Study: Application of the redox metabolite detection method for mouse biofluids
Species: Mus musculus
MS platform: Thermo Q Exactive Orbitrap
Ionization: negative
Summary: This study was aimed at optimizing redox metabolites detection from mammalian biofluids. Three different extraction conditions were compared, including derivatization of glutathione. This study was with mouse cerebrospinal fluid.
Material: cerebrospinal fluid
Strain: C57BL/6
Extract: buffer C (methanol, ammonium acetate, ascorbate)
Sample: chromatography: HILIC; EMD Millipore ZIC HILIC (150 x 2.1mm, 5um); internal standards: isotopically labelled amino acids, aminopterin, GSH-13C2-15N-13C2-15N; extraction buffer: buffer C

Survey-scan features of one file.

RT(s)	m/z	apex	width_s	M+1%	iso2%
103	315.291	1.9e4	5	-	-
103	293.143	1.6e4	3	-	-
104	394.965	7.0e4	5	-	-
104	400.869	2.3e4	15	-	-
104	224.028	2.0e4	6	-	-
104	130.993	1.8e4	14	-	-
104	236.979	1.8e4	5	-	-
106	128.997	3.0e4	116	-	-
107	96.977	1.1e5	8	-	-
107	93.019	3.6e4	45	-	-
107	212.002	2.0e4	20	-	-
107	151.051	1.8e4	20	-	-
107	945.362	1.7e4	6	-	-
109	311.296	3.6e4	16	-	-
109	105.056	2.4e4	21	-	-
109	77.970	1.9e4	35	-	-
109	307.264	1.8e4	16	-	-
110	268.236	2.4e4	6	-	-
110	94.030	1.6e4	11	-	-
112	313.079	5.5e4	16	-	-
112	394.965	4.6e4	3	-	-
112	134.047	2.9e4	6	-	-
112	170.082	2.0e4	17	-	-
112	236.174	1.9e4	12	-	-
112	421.227	1.7e4	12	-	-
113	114.020	2.7e4	17	-	-
113	282.911	2.5e4	4	-	-
113	435.958	2.0e4	9	-	-
113	447.135	1.7e4	8	-	-
113	308.296	1.6e4	11	-	-
115	437.241	1.1e5	12	17	-
115	280.953	3.4e4	7	-	-
115	269.212	3.2e4	23	-	-
115	221.182	2.6e4	9	-	-
115	311.099	2.2e4	6	-	-
115	123.009	2.2e4	35	-	-
115	241.057	1.9e4	27	-	-
116	280.265	4.1e4	8	-	-
116	241.145	3.3e4	21	-	-
116	251.096	2.6e4	6	-	-
116	312.914	2.2e4	10	-	-
116	165.997	2.2e4	45	-	-
116	130.087	1.9e4	20	-	-
118	127.004	2.9e4	56	-	-
118	223.134	2.9e4	4	-	-
118	299.027	2.2e4	10	-	-
118	180.989	2.1e4	35	-	-
118	358.881	1.8e4	5	-	-
118	251.165	1.7e4	9	-	-
119	336.327	2.2e4	15	-	-
120	163.062	1.1e5	21	-	-
120	394.966	3.7e4	5	-	-
120	240.059	2.9e4	9	-	-
120	201.113	2.3e4	57	-	-
120	426.860	2.3e4	12	-	-
120	212.075	2.0e4	23	-	-
120	225.025	1.9e4	4	-	-
121	269.139	2.7e4	8	-	-
121	136.974	2.1e4	14	-	-
121	122.036	1.8e4	26	-	-
121	166.066	1.7e4	8	-	-
123	134.047	4.4e4	15	-	-
123	186.158	2.3e4	11	-	-
123	225.150	2.1e4	3	-	-
124	209.095	2.4e4	6	-	-
124	292.192	2.3e4	8	-	-
124	125.097	1.9e4	12	-	-
124	213.143	1.9e4	14	-	-
124	236.105	1.8e4	6	-	-
124	226.018	1.8e4	5	-	-
126	147.030	1.4e5	27	-	-
126	282.208	1.9e4	5	-	-
127	167.038	4.1e4	17	-	-
127	394.965	3.2e4	6	-	-
127	294.135	2.7e4	8	-	-
127	283.256	2.6e4	51	-	-
127	267.144	2.5e4	5	-	-
127	319.899	1.9e4	5	-	-
127	121.066	1.9e4	9	-	-
127	381.232	1.7e4	18	-	-
129	166.041	5.9e4	30	-	-
129	213.150	1.8e4	54	-	-
130	141.092	4.8e4	107	-	-
130	166.044	2.9e4	11	-	-
130	138.056	2.5e4	24	-	-
130	94.984	2.0e4	17	-	-
130	167.058	2.0e4	9	-	-
130	112.999	2.0e4	65	-	-
130	149.061	2.0e4	15	-	-
130	102.064	1.6e4	6	-	-
132	173.118	3.1e4	11	-	-
132	221.182	3.0e4	4	-	-
132	240.161	2.4e4	7	-	-
132	145.087	2.2e4	38	-	-
132	77.970	1.9e4	17	-	-
132	183.139	1.9e4	26	-	-
132	223.077	1.9e4	9	-	-
132	180.989	1.9e4	15	-	-
132	142.051	1.8e4	9	-	-
132	192.103	1.7e4	8	-	-
